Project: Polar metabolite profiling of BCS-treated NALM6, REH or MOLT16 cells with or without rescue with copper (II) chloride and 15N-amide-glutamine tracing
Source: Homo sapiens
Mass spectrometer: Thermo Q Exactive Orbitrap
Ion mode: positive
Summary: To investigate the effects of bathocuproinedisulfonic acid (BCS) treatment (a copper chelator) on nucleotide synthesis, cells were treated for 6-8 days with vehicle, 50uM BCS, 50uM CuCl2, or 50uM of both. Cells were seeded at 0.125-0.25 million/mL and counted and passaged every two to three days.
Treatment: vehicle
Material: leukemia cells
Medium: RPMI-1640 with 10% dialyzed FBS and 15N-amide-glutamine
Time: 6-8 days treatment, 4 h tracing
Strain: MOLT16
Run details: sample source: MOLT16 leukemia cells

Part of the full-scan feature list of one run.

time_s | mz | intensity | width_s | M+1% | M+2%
1060 | 256.983 | 1.1e5 | 205 | - | -
1061 | 311.944 | 1.0e5 | 167 | - | -
1066 | 123.041 | 6.2e5 | 266 | 13 | -
1066 | 375.936 | 2.1e5 | 209 | - | -
1069 | 274.993 | 1.2e5 | 178 | - | -
1075 | 351.936 | 2.6e5 | 177 | - | -
1086 | 378.899 | 1.3e5 | 177 | - | -
1088 | 452.880 | 1.6e5 | 167 | 21 | -
1091 | 233.967 | 8.1e4 | 175 | - | -
1094 | 440.942 | 1.3e5 | 34 | - | -
1094 | 244.932 | 1.2e5 | 240 | - | -
1103 | 374.902 | 4.0e5 | 147 | 17 | -
1103 | 198.001 | 1.1e5 | 206 | - | -
1103 | 218.936 | 8.1e4 | 226 | - | -
1105 | 161.050 | 1.3e5 | 175 | - | -
1105 | 273.959 | 1.2e5 | 141 | - | -
1105 | 119.040 | 9.5e4 | 139 | - | -
1110 | 197.017 | 1.7e5 | 164 | - | -
1110 | 418.892 | 8.5e4 | 85 | - | -
1111 | 140.959 | 8.2e4 | 223 | - | -
1113 | 143.040 | 3.6e5 | 229 | - | -
1113 | 438.840 | 1.3e5 | 85 | 23 | 26
1114 | 297.959 | 2.1e5 | 174 | - | -
1117 | 344.891 | 8.6e4 | 62 | - | -
1119 | 144.928 | 5.7e5 | 74 | - | -
1119 | 296.925 | 2.3e5 | 54 | - | -
1119 | 266.914 | 8.8e4 | 51 | - | -
1120 | 186.944 | 4.6e5 | 43 | - | -
1120 | 422.866 | 1.3e5 | 48 | - | -
1122 | 168.946 | 1.0e6 | 8 | - | -
1122 | 202.922 | 1.5e5 | 45 | - | -
1122 | 218.949 | 1.3e5 | 19 | - | -
1122 | 202.934 | 1.1e5 | 25 | - | -
1122 | 362.897 | 1.1e5 | 17 | - | -
1122 | 268.893 | 1.0e5 | 15 | - | -
1123 | 356.855 | 1.0e5 | 11 | - | -
1123 | 530.815 | 9.4e4 | 6 | - | -
1123 | 308.885 | 8.7e4 | 11 | - | -
1125 | 358.879 | 2.0e5 | 12 | - | -
1125 | 464.843 | 2.0e5 | 9 | - | -
1125 | 398.871 | 1.7e5 | 9 | - | -
1125 | 570.808 | 1.4e5 | 9 | - | -
1131 | 163.112 | 1.9e5 | 511 | - | -
1131 | 288.195 | 1.6e5 | 181 | - | -
1131 | 157.134 | 1.1e5 | 278 | - | -
1132 | 175.090 | 1.1e5 | 278 | - | -
1132 | 865.279 | 8.1e4 | 9 | - | -
1137 | 129.139 | 5.0e5 | 229 | - | -
1137 | 84.963 | 3.7e5 | 6 | - | -
1137 | 186.912 | 1.6e5 | 7 | - | -
1137 | 75.100 | 9.8e4 | 7 | - | -
1138 | 981.733 | 2.1e5 | 6 | - | -
1138 | 237.163 | 1.7e5 | 111 | - | -
1138 | 290.240 | 1.5e5 | 64 | - | -
1138 | 79.646 | 1.3e5 | 20 | - | -
1138 | 678.765 | 1.3e5 | 15 | - | -
1140 | 128.963 | 5.3e5 | 22 | - | -
1140 | 286.927 | 1.8e5 | 19 | - | -
1140 | 250.891 | 1.8e5 | 16 | - | -
1140 | 70.315 | 1.7e5 | 17 | - | -
1140 | 294.872 | 1.6e5 | 10 | - | -
1140 | 268.893 | 1.2e5 | 10 | - | -
1141 | 298.921 | 2.6e5 | 29 | - | -
1141 | 312.907 | 1.7e5 | 14 | - | -
1143 | 842.796 | 8.2e5 | 23 | - | -
1143 | 686.326 | 5.2e5 | 28 | - | -
1143 | 84.963 | 4.1e5 | 6 | - | -
1143 | 413.265 | 4.1e5 | 32 | 35 | -
1143 | 637.793 | 4.0e5 | 29 | - | -
1143 | 824.763 | 3.7e5 | 12 | - | -
1143 | 624.327 | 3.6e5 | 22 | - | -
1143 | 532.834 | 2.9e5 | 23 | - | -
1143 | 169.980 | 2.9e5 | 32 | - | -
1143 | 528.888 | 2.5e5 | 26 | - | -
1143 | 168.952 | 2.2e5 | 13 | - | -
1143 | 70.753 | 2.1e5 | 19 | - | -
1143 | 112.112 | 1.8e5 | 32 | - | -
1143 | 274.931 | 1.4e5 | 14 | - | -
1144 | 234.930 | 1.0e6 | 25 | - | -
1144 | 274.925 | 8.7e5 | 28 | - | -
1144 | 274.897 | 7.6e5 | 26 | - | -
1144 | 571.849 | 6.9e5 | 25 | - | -
1144 | 926.784 | 5.5e5 | 16 | - | -
1144 | 128.971 | 4.8e5 | 20 | - | -
1144 | 234.902 | 4.5e5 | 29 | - | -
1144 | 739.310 | 4.3e5 | 12 | 119 | -
1144 | 274.889 | 4.1e5 | 25 | - | -
1144 | 835.755 | 2.9e5 | 13 | - | -
1144 | 128.935 | 2.7e5 | 19 | - | -
1144 | 770.808 | 2.6e5 | 22 | - | -
1144 | 517.865 | 2.5e5 | 16 | - | -
1144 | 447.346 | 2.4e5 | 29 | - | -
1144 | 208.933 | 2.4e5 | 19 | - | -
1144 | 378.878 | 2.3e5 | 9 | - | -
1144 | 77.642 | 2.0e5 | 20 | - | -
1144 | 938.277 | 1.9e5 | 17 | - | -
1144 | 572.821 | 1.9e5 | 12 | - | -
1144 | 199.145 | 1.8e5 | 394 | - | -
1146 | 948.760 | 9.7e5 | 22 | - | -
1146 | 603.820 | 8.5e5 | 17 | - | -
1146 | 917.765 | 7.7e5 | 22 | - | -
1146 | 862.806 | 7.7e5 | 13 | - | -
1146 | 645.808 | 7.6e5 | 22 | - | -
1146 | 875.770 | 7.2e5 | 29 | - | -
1146 | 594.803 | 6.0e5 | 9 | - | -
1146 | 466.855 | 5.7e5 | 22 | - | -
1146 | 292.875 | 5.3e5 | 26 | - | -
1146 | 771.778 | 4.8e5 | 28 | - | -
1146 | 740.781 | 4.0e5 | 23 | - | -
1146 | 332.868 | 3.4e5 | 29 | - | -
1146 | 888.734 | 3.1e5 | 17 | - | -
1146 | 708.310 | 2.8e5 | 17 | - | -
1146 | 717.329 | 2.8e5 | 9 | - | -
1146 | 602.349 | 2.1e5 | 23 | - | -
1146 | 927.286 | 1.9e5 | 13 | - | -
1147 | 833.782 | 9.8e5 | 20 | - | -
1147 | 932.702 | 6.4e5 | 23 | - | -
1147 | 413.858 | 6.1e5 | 17 | - | -
1147 | 866.755 | 6.1e5 | 22 | - | -
1147 | 656.800 | 5.5e5 | 23 | - | -
1147 | 426.867 | 5.4e5 | 16 | - | -
1147 | 625.785 | 5.3e5 | 25 | - | -
1147 | 398.883 | 5.2e5 | 19 | - | -
1147 | 709.779 | 4.7e5 | 22 | - | -
1147 | 939.747 | 4.2e5 | 26 | - | -
1147 | 781.298 | 3.4e5 | 17 | - | -
1147 | 644.337 | 3.3e5 | 22 | - | -
1147 | 812.301 | 3.1e5 | 12 | - | -
1147 | 316.919 | 2.8e5 | 26 | - | -
1147 | 311.218 | 2.7e5 | 32 | - | -
1147 | 949.262 | 2.4e5 | 23 | - | -
1147 | 464.843 | 2.4e5 | 6 | - | -
1147 | 773.751 | 2.2e5 | 16 | - | -
1147 | 980.264 | 2.1e5 | 17 | - | -
1147 | 100.752 | 2.1e5 | 23 | - | -
1147 | 455.864 | 1.6e5 | 20 | - | -
1147 | 107.641 | 1.5e5 | 17 | - | -
1147 | 73.196 | 1.4e5 | 17 | - | -
1147 | 75.200 | 1.3e5 | 20 | - | -
1148 | 895.782 | 1.0e6 | 19 | - | -
1148 | 559.854 | 8.7e5 | 12 | - | -
1148 | 687.796 | 8.6e5 | 17 | - | -
1148 | 718.798 | 7.5e5 | 19 | - | -
1148 | 886.761 | 5.8e5 | 19 | - | -
1148 | 729.791 | 5.1e5 | 25 | - | -
1148 | 855.758 | 4.7e5 | 14 | - | -
1148 | 667.792 | 4.4e5 | 25 | - | -
1148 | 991.256 | 4.3e5 | 13 | 74 | -
1148 | 870.697 | 4.3e5 | 22 | - | -
1148 | 896.284 | 3.7e5 | 14 | - | -
1148 | 908.744 | 3.6e5 | 10 | - | -
1148 | 82.026 | 3.5e5 | 28 | - | -
1148 | 976.663 | 3.4e5 | 19 | - | -
1148 | 865.280 | 3.3e5 | 14 | - | -
1148 | 72.758 | 3.2e5 | 19 | - | -
1148 | 711.752 | 3.2e5 | 29 | - | -
1148 | 638.794 | 2.9e5 | 23 | - | -
1148 | 593.330 | 2.9e5 | 17 | - | -
1148 | 845.271 | 2.9e5 | 12 | - | -
1148 | 79.647 | 2.8e5 | 19 | - | -
1148 | 70.754 | 2.8e5 | 16 | - | -
1148 | 759.316 | 2.3e5 | 16 | 116 | -
1148 | 82.089 | 2.3e5 | 12 | - | -
1148 | 971.244 | 1.9e5 | 12 | - | -
1148 | 80.085 | 1.8e5 | 19 | - | -
1148 | 209.942 | 1.8e5 | 17 | - | -
1148 | 91.421 | 1.7e5 | 25 | - | -
1150 | 539.848 | 1.0e6 | 20 | - | -
1150 | 550.839 | 9.9e5 | 19 | - | -
1150 | 519.839 | 9.7e5 | 19 | - | -
1150 | 605.791 | 9.1e5 | 20 | - | -
1150 | 950.734 | 8.8e5 | 17 | - | -
1150 | 561.826 | 8.8e5 | 20 | - | -
1150 | 590.856 | 6.3e5 | 20 | - | -
1150 | 442.900 | 6.3e5 | 22 | - | -
1150 | 528.857 | 6.1e5 | 26 | - | -
1150 | 477.846 | 5.8e5 | 19 | - | -
1150 | 297.920 | 4.6e5 | 30 | - | -
1150 | 663.846 | 4.3e5 | 14 | - | -
1150 | 728.319 | 3.9e5 | 16 | 102 | -
1150 | 398.839 | 3.9e5 | 26 | - | -
1150 | 572.804 | 3.9e5 | 29 | - | -
1150 | 697.317 | 3.9e5 | 19 | - | -
1150 | 675.334 | 3.1e5 | 13 | - | -
1150 | 193.131 | 3.0e5 | 20 | - | -
1150 | 209.973 | 2.3e5 | 10 | - | -
1150 | 88.978 | 2.0e5 | 22 | - | -
1150 | 115.123 | 1.5e5 | 280 | - | -
1150 | 84.532 | 1.4e5 | 14 | - | -
1151 | 234.905 | 1.0e6 | 28 | - | -
1151 | 959.752 | 8.6e5 | 17 | - | -
1151 | 435.854 | 7.9e5 | 19 | - | -
1151 | 954.680 | 6.8e5 | 17 | - | -
1151 | 497.856 | 6.6e5 | 17 | - | -
1151 | 128.945 | 6.5e5 | 32 | - | -
1151 | 340.859 | 6.2e5 | 28 | - | -
1151 | 802.780 | 5.6e5 | 28 | - | -
1151 | 128.992 | 5.1e5 | 22 | - | -
1151 | 84.964 | 5.0e5 | 22 | - | -
1151 | 970.742 | 4.1e5 | 20 | - | -
1151 | 907.274 | 3.7e5 | 17 | - | -
1151 | 572.850 | 3.7e5 | 25 | - | -
1151 | 843.297 | 3.5e5 | 14 | - | -
1151 | 104.008 | 3.4e5 | 28 | - | -
1151 | 75.200 | 3.0e5 | 19 | - | -
1151 | 834.285 | 2.3e5 | 17 | - | -
1151 | 73.196 | 2.3e5 | 19 | - | -
1151 | 296.908 | 2.3e5 | 19 | - | -
1151 | 677.307 | 2.3e5 | 16 | - | -
1151 | 85.219 | 1.9e5 | 25 | - | -
1151 | 86.974 | 1.6e5 | 25 | - | -
1151 | 217.104 | 1.3e5 | 20 | - | -
1153 | 466.840 | 9.7e5 | 22 | - | -
1153 | 499.827 | 9.6e5 | 25 | - | -
1153 | 791.789 | 9.4e5 | 22 | - | -
1153 | 488.842 | 7.4e5 | 17 | - | -
1153 | 425.867 | 7.1e5 | 25 | - | -
1153 | 897.752 | 4.8e5 | 26 | - | -
1153 | 583.809 | 4.6e5 | 23 | - | -
1153 | 705.834 | 4.0e5 | 17 | - | -
1153 | 666.320 | 3.9e5 | 17 | 58 | -
1153 | 168.939 | 3.9e5 | 35 | - | -
1153 | 380.848 | 3.7e5 | 23 | - | -
1153 | 750.297 | 3.7e5 | 17 | - | -
1153 | 393.862 | 3.5e5 | 22 | - | -
1153 | 582.338 | 3.5e5 | 13 | - | -
1153 | 751.768 | 3.3e5 | 22 | - | -
1153 | 678.809 | 3.0e5 | 26 | - | -
1153 | 919.735 | 2.8e5 | 16 | - | -
1153 | 382.903 | 1.9e5 | 28 | - | -
1153 | 147.169 | 1.8e5 | 51 | - | -
1153 | 136.062 | 1.7e5 | 49 | - | -
1153 | 762.761 | 1.6e5 | 17 | - | -
1154 | 910.719 | 6.8e5 | 22 | - | -
1154 | 946.788 | 6.5e5 | 23 | - | -
1154 | 848.713 | 5.7e5 | 19 | - | -
1154 | 813.772 | 5.5e5 | 16 | - | -
1154 | 549.870 | 4.7e5 | 28 | 56 | -
1154 | 793.760 | 3.5e5 | 20 | - | -
1154 | 721.775 | 3.1e5 | 19 | - | -
1154 | 972.716 | 3.0e5 | 17 | - | -
1154 | 226.905 | 2.8e5 | 16 | - | -
1154 | 823.292 | 2.5e5 | 23 | - | -
1156 | 979.763 | 6.9e5 | 26 | - | -
1156 | 770.307 | 5.4e5 | 19 | - | -
1156 | 128.916 | 4.6e5 | 17 | - | -
1156 | 593.807 | 3.5e5 | 25 | - | -
1156 | 889.741 | 3.1e5 | 9 | - | -
1156 | 213.160 | 2.6e5 | 66 | - | -
1156 | 106.972 | 2.4e5 | 33 | - | -
1156 | 740.813 | 2.3e5 | 29 | - | -
1156 | 747.827 | 2.1e5 | 9 | - | -
1156 | 101.071 | 2.0e5 | 52 | - | -
1156 | 302.904 | 1.6e5 | 12 | - | -
1157 | 128.914 | 4.3e5 | 25 | - | -
1157 | 226.937 | 3.7e5 | 44 | - | -
1157 | 72.758 | 3.0e5 | 7 | - | -
1157 | 792.290 | 2.2e5 | 14 | - | -
1157 | 184.181 | 1.5e5 | 49 | - | -
1159 | 292.907 | 3.0e5 | 22 | - | -
1159 | 266.172 | 2.9e5 | 53 | - | -
1159 | 105.042 | 1.9e5 | 35 | - | -
1159 | 141.139 | 1.9e5 | 80 | - | -
1159 | 163.112 | 1.9e5 | 51 | - | -
1160 | 128.968 | 3.2e5 | 12 | - | -
1160 | 399.249 | 2.1e5 | 46 | - | -
1160 | 288.195 | 1.7e5 | 42 | - | -
1160 | 464.844 | 1.6e5 | 16 | - | -
1161 | 128.994 | 2.6e5 | 15 | - | -
1161 | 358.879 | 2.5e5 | 16 | - | -
1161 | 115.123 | 2.0e5 | 40 | - | -
1161 | 130.050 | 1.7e5 | 45 | - | -
1161 | 120.972 | 1.4e5 | 19 | - | -
1161 | 186.912 | 1.1e5 | 12 | - | -
1163 | 139.123 | 4.8e5 | 317 | - | -
1163 | 327.007 | 1.5e5 | 39 | - | -
1163 | 193.131 | 1.4e5 | 10 | - | -
1163 | 709.781 | 1.3e5 | 13 | - | -
1163 | 398.871 | 1.2e5 | 21 | - | -
1163 | 148.061 | 1.2e5 | 39 | - | -
1164 | 484.895 | 2.5e5 | 29 | - | -
1164 | 150.027 | 1.5e5 | 45 | - | -
1164 | 750.297 | 1.3e5 | 15 | - | -
1164 | 312.906 | 1.3e5 | 13 | - | -
1164 | 290.240 | 1.3e5 | 39 | - | -
1166 | 140.972 | 5.0e5 | 35 | - | -
1166 | 970.742 | 1.6e5 | 13 | - | -
1166 | 991.759 | 1.5e5 | 7 | - | -
1166 | 199.145 | 1.5e5 | 42 | - | -
1166 | 296.130 | 1.5e5 | 46 | - | -
1166 | 908.745 | 1.4e5 | 10 | - | -
1166 | 234.077 | 1.4e5 | 22 | - | -
1166 | 276.195 | 1.1e5 | 39 | - | -
1166 | 159.149 | 9.8e4 | 36 | - | -
1166 | 378.904 | 9.4e4 | 13 | - | -
1166 | 86.060 | 8.2e4 | 21 | - | -
1167 | 119.086 | 5.9e5 | 309 | - | -
1167 | 286.927 | 2.3e5 | 26 | - | -
1167 | 167.082 | 1.7e5 | 39 | - | -
1167 | 159.169 | 1.4e5 | 37 | - | -
1167 | 854.289 | 1.3e5 | 9 | - | -
1167 | 205.086 | 8.4e4 | 35 | - | -
1169 | 136.022 | 3.8e5 | 320 | - | -
1169 | 125.071 | 1.5e5 | 39 | - | -
1169 | 815.744 | 9.9e4 | 13 | - | -
1169 | 161.096 | 9.4e4 | 35 | - | -
1170 | 180.964 | 4.4e5 | 29 | - | -
1170 | 202.922 | 1.2e5 | 15 | - | -
1170 | 625.785 | 1.0e5 | 13 | - | -
1170 | 739.310 | 1.0e5 | 16 | - | -
1170 | 206.943 | 1.0e5 | 19 | - | -
1170 | 157.134 | 1.0e5 | 36 | - | -
1170 | 280.136 | 8.5e4 | 39 | - | -
1172 | 170.097 | 2.1e5 | 45 | - | -
1172 | 172.134 | 1.5e5 | 39 | - | -
1172 | 941.715 | 8.3e4 | 7 | - | -
1172 | 949.263 | 8.0e4 | 9 | - | -
1172 | 700.763 | 7.9e4 | 15 | - | -
1173 | 128.107 | 8.0e4 | 32 | - | -
1176 | 135.081 | 8.3e5 | 326 | 9 | -
1176 | 158.154 | 2.1e5 | 49 | - | -
1176 | 329.004 | 1.3e5 | 39 | - | -
1176 | 200.184 | 1.2e5 | 36 | - | -
1176 | 242.175 | 8.4e4 | 35 | - | -
1178 | 420.331 | 1.4e5 | 37 | 30 | -
1178 | 144.982 | 1.1e5 | 37 | - | -
1179 | 171.113 | 2.3e5 | 49 | - | -
1179 | 228.195 | 1.9e5 | 43 | - | -
1179 | 123.056 | 1.3e5 | 42 | - | -
1179 | 190.050 | 8.1e4 | 39 | - | -
1181 | 903.769 | 8.8e4 | 8 | - | -
1181 | 269.099 | 8.8e4 | 35 | - | -
1181 | 735.805 | 8.8e4 | 8 | - | -
1181 | 228.232 | 8.4e4 | 39 | - | -
1181 | 693.811 | 7.9e4 | 9 | - | -
1181 | 819.787 | 7.9e4 | 8 | - | -
1182 | 798.745 | 1.0e5 | 11 | - | -
1182 | 922.749 | 1.0e5 | 11 | - | -
1182 | 736.747 | 9.8e4 | 14 | - | -
1182 | 838.761 | 9.0e4 | 14 | - | -
1182 | 900.766 | 8.0e4 | 11 | - | -
1184 | 568.783 | 4.1e5 | 12 | - | -
1184 | 502.813 | 4.0e5 | 14 | - | -
1184 | 670.802 | 2.2e5 | 11 | - | -
1184 | 674.743 | 2.1e5 | 9 | - | -
1184 | 692.780 | 1.8e5 | 12 | - | -
1184 | 630.782 | 1.7e5 | 11 | - | -
1184 | 608.777 | 1.7e5 | 12 | - | -
1184 | 546.805 | 1.6e5 | 12 | - | -
1184 | 608.803 | 1.6e5 | 11 | - | -
1184 | 714.763 | 1.5e5 | 11 | - | -
1184 | 754.779 | 1.2e5 | 9 | - | -
1184 | 648.819 | 1.2e5 | 12 | - | -
1184 | 820.730 | 1.0e5 | 9 | - | -
1184 | 732.801 | 1.0e5 | 11 | - | -
1185 | 396.847 | 9.1e5 | 12 | - | -
1185 | 462.820 | 6.2e5 | 14 | - | -
1185 | 502.839 | 1.6e5 | 12 | - | -
1185 | 586.820 | 1.5e5 | 12 | - | -
1185 | 652.766 | 1.2e5 | 12 | - | -
1185 | 542.859 | 1.2e5 | 12 | - | -
1185 | 330.876 | 7.9e4 | 12 | - | -
1187 | 334.873 | 3.1e5 | 15 | - | -
1187 | 418.856 | 2.5e5 | 14 | - | -
1187 | 440.838 | 2.2e5 | 12 | - | -
1187 | 524.821 | 1.6e5 | 12 | - | -
1187 | 480.856 | 1.3e5 | 12 | - | -
1187 | 690.718 | 1.1e5 | 9 | - | -
1187 | 748.769 | 1.0e5 | 12 | - | -
1187 | 624.747 | 9.2e4 | 8 | - | -
1187 | 708.755 | 8.9e4 | 11 | - | -
1187 | 668.741 | 8.4e4 | 12 | - | -
1187 | 730.739 | 8.2e4 | 12 | - | -
1187 | 186.918 | 8.0e4 | 20 | - | -
1188 | 184.920 | 1.0e6 | 21 | - | -
1188 | 478.794 | 4.7e5 | 12 | - | -
1188 | 518.787 | 2.4e5 | 11 | - | -
1188 | 584.758 | 2.3e5 | 12 | - | -
1188 | 456.812 | 1.6e5 | 15 | - | -
1188 | 686.772 | 1.5e5 | 11 | - | -
1188 | 312.891 | 1.5e5 | 15 | - | -
1188 | 646.756 | 1.4e5 | 11 | - | -
1188 | 624.773 | 1.3e5 | 11 | - | -
1188 | 564.838 | 1.2e5 | 14 | - | -
1188 | 540.796 | 1.1e5 | 12 | - | -
1188 | 562.776 | 1.1e5 | 14 | - | -
1188 | 268.902 | 1.1e5 | 14 | - | -
1188 | 664.793 | 1.0e5 | 20 | - | -
1188 | 602.795 | 9.7e4 | 12 | - | -
1188 | 144.934 | 9.1e4 | 14 | - | -
1188 | 228.909 | 8.9e4 | 18 | - | -
1188 | 396.873 | 8.9e4 | 12 | - | -
1188 | 770.754 | 8.9e4 | 9 | - | -
1188 | 854.735 | 8.4e4 | 8 | - | -
1190 | 412.821 | 5.7e5 | 17 | - | -
1190 | 224.913 | 1.5e5 | 17 | - | -
1190 | 496.831 | 1.2e5 | 15 | - | -
1190 | 138.920 | 1.1e5 | 18 | - | -
1190 | 558.829 | 1.0e5 | 14 | - | -
1190 | 374.826 | 9.4e4 | 15 | - | -
